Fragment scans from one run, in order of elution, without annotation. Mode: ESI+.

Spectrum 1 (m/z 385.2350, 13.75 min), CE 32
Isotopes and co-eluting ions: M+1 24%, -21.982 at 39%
m/z,abundance
385.2350,999
385.4647,7

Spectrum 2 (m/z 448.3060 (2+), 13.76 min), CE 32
m/z,abundance
81.0700,33
248.1663,53
348.2187,36
416.1706,32
416.2987,40
425.3030,66
430.2903,46
439.3015,162
439.8020,68
448.3069,999

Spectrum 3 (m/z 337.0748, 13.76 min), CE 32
m/z,abundance
127.0367,70
129.0527,23
202.8762,49
208.8848,25
218.8668,91
220.8844,50
290.9629,27
308.9737,36
322.9164,27
337.0779,999

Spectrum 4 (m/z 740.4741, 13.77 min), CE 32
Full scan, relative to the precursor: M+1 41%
m/z,abundance
94.1252,147
113.9605,137
159.0773,138
234.1505,138
299.2034,136
388.2482,249
406.2590,999
432.9770,153
434.2924,387
722.4694,673

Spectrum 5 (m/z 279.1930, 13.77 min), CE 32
m/z,abundance
84.9607,125
149.0238,420
205.0024,81
217.0033,116
232.9266,94
235.0149,151
237.1755,400
247.0153,100
265.0268,83
279.1892,999

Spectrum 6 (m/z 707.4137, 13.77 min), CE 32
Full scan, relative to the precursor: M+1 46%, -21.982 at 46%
m/z,abundance
479.2403,34
589.3450,38
597.9143,35
689.3876,57
707.4119,999

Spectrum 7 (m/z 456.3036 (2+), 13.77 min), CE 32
m/z,abundance
84.0808,135
203.8801,174
411.8641,186
441.9085,201
446.7975,132
447.2966,393
447.8021,179
448.3010,191
456.3093,999
463.3209,129

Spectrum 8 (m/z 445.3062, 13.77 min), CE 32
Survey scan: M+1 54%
m/z,abundance
81.0698,469
84.0811,804
97.9598,462
165.9361,406
216.1364,447
223.1450,356
261.1611,999
400.2868,550
413.2749,488

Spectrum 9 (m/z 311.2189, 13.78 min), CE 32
m/z,abundance
80.9477,18
84.9597,31
146.9746,15
206.8682,14
208.8844,18
218.8683,19
225.0419,22
284.8816,15
296.9134,21
311.2207,999

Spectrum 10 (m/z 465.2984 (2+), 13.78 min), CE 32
m/z,abundance
69.1016,48
123.0432,49
302.6886,42
407.2172,129
446.7643,51
447.2822,48
455.7867,85
456.2889,138
456.7862,79
465.3021,999

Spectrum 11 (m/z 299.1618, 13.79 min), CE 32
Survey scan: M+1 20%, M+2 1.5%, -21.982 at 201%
m/z,abundance
198.1767,18
215.1448,20
232.1786,15
255.8590,20
299.1600,999

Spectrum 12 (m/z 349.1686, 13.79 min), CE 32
m/z,abundance
84.9598,999
102.9704,56
261.0758,23
272.9836,39
279.0909,54
317.1418,357
335.1529,840

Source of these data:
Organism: Homo sapiens
Instrument: Thermo Q Exactive HF-X Orbitrap
Material: seminal plasma
Clinical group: low semen quality
Birth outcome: Live birth
This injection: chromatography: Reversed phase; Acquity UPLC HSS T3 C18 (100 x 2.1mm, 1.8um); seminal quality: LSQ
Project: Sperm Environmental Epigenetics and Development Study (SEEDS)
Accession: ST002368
